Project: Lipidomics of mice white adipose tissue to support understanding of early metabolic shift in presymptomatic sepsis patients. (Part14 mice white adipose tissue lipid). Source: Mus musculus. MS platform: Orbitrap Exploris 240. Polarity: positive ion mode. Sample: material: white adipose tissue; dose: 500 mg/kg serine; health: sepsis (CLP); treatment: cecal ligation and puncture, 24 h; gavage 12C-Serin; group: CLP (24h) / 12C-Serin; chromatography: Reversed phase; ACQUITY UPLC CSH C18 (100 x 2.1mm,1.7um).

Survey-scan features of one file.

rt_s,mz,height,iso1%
789,1058.256,6.8e5,-
789,924.270,5.4e5,-
789,828.608,5.3e5,-
789,813.594,4.9e5,-
789,789.078,4.4e5,-
789,820.601,3.6e5,-
789,424.363,3.5e5,-
789,760.553,3.0e5,-
789,1176.291,3.0e5,-
789,1223.327,3.0e5,-
789,720.551,2.8e5,-
789,1178.295,2.2e5,-
790,1190.315,1.5e6,-
790,666.604,1.4e6,50
790,1311.252,9.5e5,84
790,834.258,9.3e5,82
790,681.481,8.0e5,-
790,893.168,6.2e5,-
790,1310.252,5.8e5,-
790,1224.324,5.6e5,-
790,371.240,5.3e5,-
790,926.269,5.1e5,-
790,692.431,4.8e5,-
790,1185.216,4.4e5,-
790,1314.250,4.3e5,-
790,368.425,4.3e5,-
790,1061.256,4.3e5,-
790,992.736,4.1e5,-
790,304.300,3.5e5,-
790,1256.187,8.1e5,80
790,1059.258,7.7e5,-
791,670.175,2.3e6,-
791,677.467,1.9e6,31
791,778.576,1.6e6,-
791,651.146,1.2e6,53
791,743.544,5.7e5,-
792,999.291,1.5e6,69
792,722.529,2.4e6,-
792,371.101,1.4e6,-
792,750.556,1.4e6,-
792,268.073,1.1e6,-
792,429.089,1.1e6,-
793,285.010,2.3e6,-
793,801.839,2.0e6,-
793,1234.021,1.8e6,83
793,762.558,1.6e6,-
793,268.331,1.5e6,-
793,268.081,1.5e6,-
793,227.450,1.5e6,-
793,791.584,1.5e6,-
793,765.439,1.4e6,-
793,268.580,1.4e6,-
793,268.830,8.9e5,-
793,445.120,8.0e5,-
794,759.563,1.4e6,-
794,783.325,1.1e6,-
794,785.581,9.9e5,-
794,782.071,8.5e5,-
794,825.107,1.3e6,-
794,747.054,1.3e6,-
794,861.631,1.2e6,-
794,1049.204,1.0e6,-
795,1012.268,2.3e6,72
795,905.712,2.1e6,71
795,814.634,1.8e6,-
795,812.598,1.3e6,-
795,847.121,1.3e6,-
795,761.561,1.3e6,-
795,810.598,1.1e6,-
795,752.967,9.5e5,-
795,753.558,9.2e5,-
795,798.212,9.0e5,-
796,681.483,1.7e6,-
796,757.559,1.6e6,-
796,805.591,1.4e6,-
796,878.306,1.0e6,-
796,788.830,9.3e5,-
796,771.466,8.9e5,-
796,526.432,6.4e5,-
796,703.482,2.1e6,44
796,790.581,1.9e6,-
796,779.240,1.4e6,-
796,767.788,1.4e6,-
796,592.566,1.2e6,-
796,709.499,1.0e6,-
796,650.571,1.0e6,-
796,762.626,9.1e5,-
796,751.888,6.7e5,-
797,624.237,1.8e6,58
797,777.574,1.2e6,-
797,821.605,1.1e6,-
797,1000.290,1.0e6,-
797,803.340,1.0e6,-
797,796.087,9.9e5,-
797,752.555,9.6e5,-
797,745.053,8.7e5,-
797,803.093,8.2e5,-
797,761.447,7.9e5,-
797,823.106,7.7e5,119
797,927.689,7.6e5,-
797,837.617,6.8e5,-
797,788.912,6.8e5,-
797,797.030,6.3e5,-
797,665.461,5.1e5,-
797,496.420,4.9e5,-
798,758.628,1.8e6,-
798,1253.282,1.7e6,68
798,850.626,1.2e6,-
798,764.572,1.1e6,-
798,730.598,1.1e6,-
798,835.867,1.0e6,-
798,766.234,8.1e5,174
798,817.603,7.8e5,-
798,804.969,7.8e5,-
798,798.700,6.3e5,-
798,782.574,6.0e5,-
798,810.039,4.6e5,-
798,707.523,1.5e6,-
798,1296.343,1.4e6,112
798,798.589,9.3e5,-
798,1300.344,8.5e5,-
798,825.232,7.6e5,-
798,788.690,7.3e5,-
798,837.991,7.1e5,-
798,723.495,6.8e5,-
798,826.609,6.2e5,-
798,814.348,6.0e5,-
798,792.086,5.6e5,-
798,793.917,4.9e5,-
798,864.641,4.4e5,148
799,759.676,1.0e6,-
799,1223.326,9.3e5,91
799,799.668,7.5e5,66
799,819.725,7.5e5,-
799,764.678,6.2e5,-
799,839.619,5.9e5,-
799,776.079,5.9e5,-
799,775.906,5.6e5,-
799,846.624,5.5e5,-
799,779.018,5.3e5,-
799,803.256,5.0e5,-
799,748.551,4.2e5,-
799,787.357,3.5e5,-
800,773.654,1.6e6,42
800,819.604,7.9e5,-
800,801.589,7.7e5,-
800,1222.327,7.4e5,-
800,767.565,7.2e5,-
800,766.009,6.4e5,100
800,795.257,5.7e5,-
800,771.014,5.6e5,-
800,950.705,5.6e5,-
800,828.733,5.5e5,-
800,808.720,5.0e5,-
800,782.353,4.7e5,-
800,814.599,8.7e5,-
800,796.586,7.2e5,-
800,783.911,6.9e5,-
800,780.575,5.9e5,-
800,806.478,5.5e5,-
800,808.595,5.3e5,-
800,868.639,4.7e5,115
800,769.457,4.1e5,-
800,814.934,4.0e5,-
800,754.558,4.0e5,-
800,837.494,3.8e5,-
801,769.347,8.0e5,-
801,805.097,7.1e5,-
801,804.929,6.8e5,-
801,775.572,6.5e5,-
801,962.316,4.8e5,-
801,792.138,4.4e5,-
801,802.970,4.4e5,-
801,803.148,3.9e5,-
801,831.692,2.8e5,-
801,985.733,5.7e5,-
801,962.714,4.7e5,-
801,787.025,4.2e5,-
801,973.923,4.1e5,-
801,827.609,3.9e5,-
801,1198.385,3.9e5,-
801,850.377,3.6e5,-
801,879.647,3.3e5,-
801,1002.290,3.2e5,-
802,817.487,4.4e5,-
802,1213.147,4.0e5,-
802,997.141,4.0e5,-
802,994.744,3.9e5,-
802,974.126,3.5e5,-
802,973.720,3.4e5,-
802,684.506,3.4e5,-
802,841.122,3.4e5,-
803,610.540,2.1e6,-
803,824.613,6.0e5,-
803,1256.186,5.6e5,-
803,785.358,3.8e5,-
803,1198.635,3.5e5,-
803,1236.261,3.5e5,-
803,1310.253,3.4e5,93
803,717.539,3.3e5,-
